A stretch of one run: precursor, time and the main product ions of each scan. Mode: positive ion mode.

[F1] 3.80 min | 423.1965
193.171|10
195.093|6
209.127|6
223.016|9
235.223|8
237.163|9
249.147|6
251.155|16
253.118|8
263.307|8
265.236|8
275.239|7
277.224|9
279.279|16
291.177|20
293.211|20
305.270|15
307.239|13
323.343|6
335.215|23
341.152|71
349.216|22
363.265|100
365.241|26
391.354|19
405.255|36
406.200|7
414.941|23

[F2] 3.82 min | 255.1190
113.126|3
123.020|48
125.062|2
137.025|34
138.068|11
139.054|5
167.174|3
173.024|6
177.219|2
181.104|100
183.153|5
186.997|9
195.120|24
197.054|13
209.096|6
219.117|7
223.105|8
227.137|2
237.158|60
238.117|3

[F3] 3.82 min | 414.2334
181.130|1
195.233|1
221.144|1
223.117|1
228.827|1
251.025|1
255.179|1
265.172|1
281.245|3
282.294|1
295.181|1
296.208|1
297.232|1
311.203|1
326.278|1
329.071|1
332.152|1
339.287|1
340.291|1
353.234|2
354.290|2
355.194|2
356.186|3
357.274|1
382.127|1
396.208|4
397.298|8
414.237|100

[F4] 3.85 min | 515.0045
104.992|25
186.995|100
268.997|89

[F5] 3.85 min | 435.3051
104.992|12
123.041|2
124.903|2
128.953|3
164.920|46
186.995|9
188.999|6
189.050|4
241.198|2
263.161|3
271.092|3
271.127|51
271.164|4
361.230|4
375.246|5
376.258|100
377.233|7
435.301|50

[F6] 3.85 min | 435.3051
246.786|3
263.248|2
265.180|2
269.060|13
270.064|3
271.033|23
277.290|4
305.254|3
315.232|3
321.184|3
335.268|4
347.372|3
353.087|64
361.329|3
367.277|2
375.288|17
376.292|100
377.258|11
417.373|8
418.306|4

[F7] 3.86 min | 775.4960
398.240|60
399.243|100
400.246|57

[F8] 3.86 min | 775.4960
398.353|61
399.292|100
400.232|59

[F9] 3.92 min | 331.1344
98.984|2
164.920|3
166.915|2
167.006|1
175.014|3
231.077|1
275.068|1
331.134|100

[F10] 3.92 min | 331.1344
137.045|13
175.078|27
176.933|19
181.107|13
183.037|15
185.121|17
195.077|15
197.087|21
199.063|19
211.093|32
219.089|13
229.145|15
231.208|30
249.052|69
253.002|68
255.028|70
257.098|65
271.211|72
273.178|29
275.132|48
285.057|25
287.230|17
296.293|13
299.263|28
301.133|14
303.370|18
313.257|100
314.174|26

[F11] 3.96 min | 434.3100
94.087|13
98.983|17
116.881|14
128.952|21
164.920|23
172.135|16
262.837|15
284.109|15
355.032|13
376.258|100
432.718|14

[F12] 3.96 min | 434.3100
113.117|8
123.131|9
158.188|8
171.130|10
263.261|9
270.182|21
284.218|6
315.737|6
318.797|6
322.974|14
334.996|6
346.233|6
352.153|29
353.022|14
361.195|10
375.286|7
376.243|100
377.267|17
382.438|6
389.051|7
399.297|13
404.204|6
405.829|8
415.216|9
416.226|46
417.249|55
423.446|10
426.383|6

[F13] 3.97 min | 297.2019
165.078|4
179.085|4
181.086|4
195.073|18
196.139|9
209.161|2
223.084|3
227.113|100
237.088|4
239.199|3
251.216|2
265.148|4
279.170|18

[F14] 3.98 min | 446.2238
195.177|9
196.245|6
197.109|8
239.172|9
254.117|9
256.209|11
311.265|7
314.313|19
327.053|6
329.174|8
334.163|8
369.098|6
371.273|9
372.298|24
383.873|6
386.272|30
387.290|83
391.283|7
399.243|12
401.264|6
411.250|19
413.289|86
414.413|7
417.196|6
428.374|38
429.293|100
430.231|15
437.504|33

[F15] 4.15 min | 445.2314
171.217|11
178.221|6
179.191|5
181.064|8
195.104|9
197.036|5
253.183|29
255.174|18
269.199|5
285.168|5
293.195|5
311.176|7
313.270|24
325.258|6
341.057|9
343.322|5
361.259|9
371.319|25
377.415|6
385.362|25
389.393|4
401.269|5
413.001|6
427.384|26
428.427|31
429.198|100
436.677|11
437.388|4

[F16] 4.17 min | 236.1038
97.115|13
113.125|10
123.121|2
136.056|3
138.184|3
150.128|2
159.113|29
160.111|8
168.128|4
173.215|5
178.080|5
179.034|3
180.200|3
192.095|2
194.197|3
208.220|2
218.143|41
219.066|100
221.280|4

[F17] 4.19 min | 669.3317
165.121|3
295.278|88
340.061|24
484.263|2
641.109|2
651.512|27
652.335|100

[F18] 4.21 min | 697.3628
165.091|2
209.265|3
305.347|20
322.220|6
323.309|100
339.967|24
678.817|7
680.239|92

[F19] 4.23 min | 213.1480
81.014|3
111.098|3
125.088|4
135.099|3
138.072|39
139.107|12
140.137|7
151.190|3
153.135|18
155.195|9
157.104|3
158.066|2
167.118|16
169.220|2
177.107|10
180.989|6
185.142|18
195.149|100
196.250|9

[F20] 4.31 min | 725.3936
333.387|16
340.052|17
351.355|74
706.705|4
708.357|100
716.937|2

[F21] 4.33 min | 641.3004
143.067|3
266.276|4
267.247|40
340.041|12
499.412|2
500.675|6
503.305|6
522.831|3
524.628|2
536.407|3
542.192|4
543.189|5
558.204|3
580.415|3
588.891|5
595.268|4
609.464|5
611.233|16
612.039|3
613.247|3
622.101|6
623.267|18
624.286|100
625.095|4
629.886|4
632.804|74
633.440|52

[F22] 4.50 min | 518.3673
142.158|38
143.117|100
143.162|16

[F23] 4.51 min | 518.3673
142.180|20
143.091|100
387.214|2
501.305|11
509.765|6

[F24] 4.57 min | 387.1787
97.048|4
105.063|100
109.069|3
119.039|6
123.081|2
127.021|17
137.118|4
145.013|4
171.179|18
181.096|6
183.108|10
187.110|3
195.093|14
197.073|4
203.167|2
233.108|5
245.156|3
253.289|2
255.133|27
263.110|15
265.067|11
269.232|2
281.092|46
313.196|16
327.274|5
331.114|63
357.146|4
369.195|11

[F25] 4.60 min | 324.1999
97.122|5
152.174|18
165.078|13
169.142|6
173.206|13
193.248|9
209.040|14
211.133|23
240.129|15
249.208|8
250.138|7
251.249|8
253.206|11
254.294|8
255.142|100
265.244|8
266.200|8
267.197|12
268.079|6
277.247|5
278.218|8
279.171|14
289.128|23
292.204|8
306.266|50
307.244|23
308.306|4
316.385|5

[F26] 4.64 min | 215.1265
74.088|10
95.127|10
97.082|100
99.067|17
101.077|6
109.118|6
113.132|3
115.063|6
121.092|16
123.084|42
125.151|3
137.120|7
138.183|6
155.111|20
156.203|6
157.115|13
159.144|2
165.216|2
168.216|2
179.126|6
181.221|16
185.169|3
187.161|9
197.136|30
198.173|7

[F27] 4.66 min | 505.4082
130.089|100
376.273|54
433.202|7
445.153|2
462.168|5
475.195|14
476.191|8
488.165|13

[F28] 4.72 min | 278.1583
97.128|9
99.083|6
115.119|17
123.161|13
125.114|17
129.135|8
137.066|5
164.201|10
165.113|4
169.158|10
174.126|6
181.100|19
204.203|18
206.162|4
215.105|92
218.219|15
219.030|5
220.141|5
221.106|31
222.198|28
231.959|5
233.239|9
236.135|4
242.245|4
243.173|32
246.192|7
260.133|100
261.128|40

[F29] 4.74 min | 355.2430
165.068|7
195.102|56
209.175|4
223.145|2
241.141|100
247.212|3
267.040|3
277.139|14
281.258|2
285.108|78
309.227|4
323.266|3
337.223|6

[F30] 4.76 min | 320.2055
97.100|9
99.116|6
113.043|18
123.062|11
125.134|7
127.062|10
141.160|3
143.084|3
155.053|5
167.171|6
169.188|7
171.058|3
185.142|25
186.190|2
195.165|5
227.172|11
235.181|8
245.166|15
249.212|4
262.229|3
263.321|3
267.202|8
274.154|5
275.206|4
284.076|3
285.141|43
302.236|38
303.177|100

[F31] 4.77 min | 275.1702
59.019|47
123.134|3
125.137|4
149.164|10
153.126|16
165.213|4
169.121|3
173.112|3
175.122|3
179.175|3
185.239|3
187.198|5
199.209|3
201.209|4
202.203|3
205.189|5
215.183|19
217.120|14
219.148|78
228.155|3
229.156|12
231.250|5
233.261|16
239.247|8
240.256|15
247.254|8
257.214|80
258.157|100

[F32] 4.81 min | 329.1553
122.996|14
125.018|3
136.019|2
137.029|33
138.021|6
139.052|3
165.066|4
175.039|3
181.094|15
183.057|26
195.163|16
197.081|36
211.167|4
237.167|5
239.209|5
251.080|8
252.950|16
255.131|100
269.010|9
271.223|5
283.233|3
311.179|26
312.262|8

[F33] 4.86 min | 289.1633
115.073|5
139.179|5
149.198|7
161.052|4
167.207|10
173.138|3
193.211|4
195.211|8
197.184|5
201.207|4
205.098|9
213.064|8
215.165|8
219.157|4
227.207|5
229.202|7
231.151|19
233.114|14
243.175|10
244.051|4
245.265|8
247.167|10
253.123|15
254.179|12
261.236|13
271.164|100
272.215|58
274.162|3

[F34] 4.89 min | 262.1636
97.064|32
98.059|21
116.925|19
123.079|29
126.827|21
127.106|22
129.090|22
149.059|99
150.063|22
202.120|58
204.100|34
204.148|20
216.145|45
217.117|68
230.116|100
244.142|72
244.165|22

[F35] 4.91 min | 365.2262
109.133|6
123.108|9
177.174|5
221.178|6
231.282|8
233.100|5
243.285|5
247.140|6
249.239|8
251.274|5
265.229|5
269.160|6
281.303|5
291.104|5
292.366|6
293.175|13
295.290|12
303.079|5
305.153|21
307.163|34
319.264|16
320.221|64
321.229|8
323.159|5
329.393|17
338.419|8
347.250|100
348.247|46

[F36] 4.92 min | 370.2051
89.065|7
133.043|8
177.068|17
221.126|5
265.087|22
352.352|10
353.203|100

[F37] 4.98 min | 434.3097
111.109|4
153.139|4
155.191|4
158.190|5
243.206|4
249.981|9
251.180|4
271.968|7
293.735|11
333.302|4
337.687|12
338.291|4
353.227|5
371.174|14
373.140|5
374.279|7
376.359|100
382.254|13
387.368|5
388.338|9
389.234|34
395.360|4
398.200|4
399.295|13
404.141|4
416.390|32
417.302|32
426.276|16

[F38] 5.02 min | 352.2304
85.044|4
97.056|34
99.067|26
101.073|19
111.150|12
113.124|45
115.121|6
121.136|6
123.160|16
125.169|7
131.099|14
137.094|4
139.146|6
141.122|5
155.171|4
171.198|8
179.143|10
215.157|4
255.143|11
278.248|17
289.053|100
294.184|5
307.298|12
316.769|5
320.218|9
322.299|4
334.217|93
335.323|34

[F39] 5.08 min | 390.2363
223.103|4
306.219|100
307.146|18
362.245|5
372.247|3

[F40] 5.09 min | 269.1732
95.085|29
107.085|18
109.101|52
121.101|19
123.080|17
123.116|46
135.080|23
135.116|17
137.096|27
139.075|34
140.143|19
151.147|20
153.090|47
163.147|56
165.090|20
165.163|90
167.069|22
167.106|17
181.085|34
181.158|20
191.142|17
195.137|22
205.158|39
209.153|96
223.169|18
233.153|43
251.163|49
269.172|100

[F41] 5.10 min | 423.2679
377.261|25
378.264|100

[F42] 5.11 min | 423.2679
347.232|4
365.179|4
377.262|24
378.268|100
379.056|2
405.209|8
406.262|3

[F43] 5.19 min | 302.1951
218.079|6
228.149|5
239.093|6
267.160|8
275.166|100
284.200|7
285.149|19

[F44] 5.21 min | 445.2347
123.049|8
137.032|20
139.064|5
140.124|5
181.081|32
183.043|8
195.081|75
197.088|9
237.173|14
239.087|23
249.150|5
253.142|68
255.065|17
295.173|10
297.265|10
307.186|4
311.206|43
313.191|53
327.236|5
329.288|5
371.212|100
385.231|29
387.238|6
413.254|6
415.341|8
427.287|15
428.338|9
429.124|9

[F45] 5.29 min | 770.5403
267.180|9
276.733|17
371.160|9
378.127|15
394.364|30
395.311|54
398.286|35
410.312|9
460.325|10
531.366|12
592.447|10
603.619|9
629.571|24
655.409|9
659.240|9
669.440|12
687.788|16
697.250|13
699.325|10
725.409|16
727.354|23
735.606|34
740.797|29
744.007|9
752.642|37
753.545|100
761.639|9
762.462|18

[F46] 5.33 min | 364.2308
88.125|8
97.044|8
99.040|8
111.141|6
113.089|14
115.152|4
123.112|11
140.175|12
220.156|4
233.198|4
262.183|5
280.231|7
290.135|8
292.237|13
293.258|5
294.153|6
301.228|7
303.288|4
304.231|7
306.291|5
307.257|9
308.195|16
318.201|9
319.179|9
329.248|9
332.203|4
346.261|100
347.254|30

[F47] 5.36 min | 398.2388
293.169|13
297.199|37
310.265|13
335.261|18
351.331|26
352.263|19
353.248|18
362.181|12
363.283|15
366.207|26
380.250|100
381.201|69

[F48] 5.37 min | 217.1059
83.103|3
111.077|9
129.006|8
142.042|2
149.062|5
155.047|69
159.166|3
161.095|8
173.089|100
175.185|8
189.139|16
199.078|95
200.149|6

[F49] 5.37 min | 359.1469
91.053|100
105.033|8
127.038|2
302.185|86
303.188|58

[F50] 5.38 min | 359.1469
81.074|2
91.093|27
97.055|12
99.129|2
105.038|6
109.089|4
123.105|4
127.054|29
129.101|3
145.043|20
191.057|3
192.097|3
195.168|2
201.174|3
219.036|7
231.094|10
237.190|3
249.078|35
251.128|95
267.112|53
271.150|9
302.224|83
303.228|100
341.262|43
342.288|3
343.398|3

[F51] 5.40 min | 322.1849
97.119|13
101.094|6
112.971|9
123.148|7
125.095|5
141.104|4
156.153|4
181.221|5
220.123|23
221.236|12
235.280|5
237.254|4
238.210|5
251.174|36
252.194|30
253.191|9
263.316|4
264.195|10
266.288|5
276.087|10
277.194|90
280.308|4
286.279|11
287.170|100
290.334|5
291.346|4
304.229|81
305.249|52

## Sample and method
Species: Homo sapiens
MS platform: LTQ Orbitrap Velos
Sample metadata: method: lipidomics, positive mode, HSS T3 column, LTQ Orbitrap Velos; treatment: icMERS-CoV infection; time: 48 h; extract: MPLEx chloroform phase (lipids); material: primary human microvascular endothelial cells
Data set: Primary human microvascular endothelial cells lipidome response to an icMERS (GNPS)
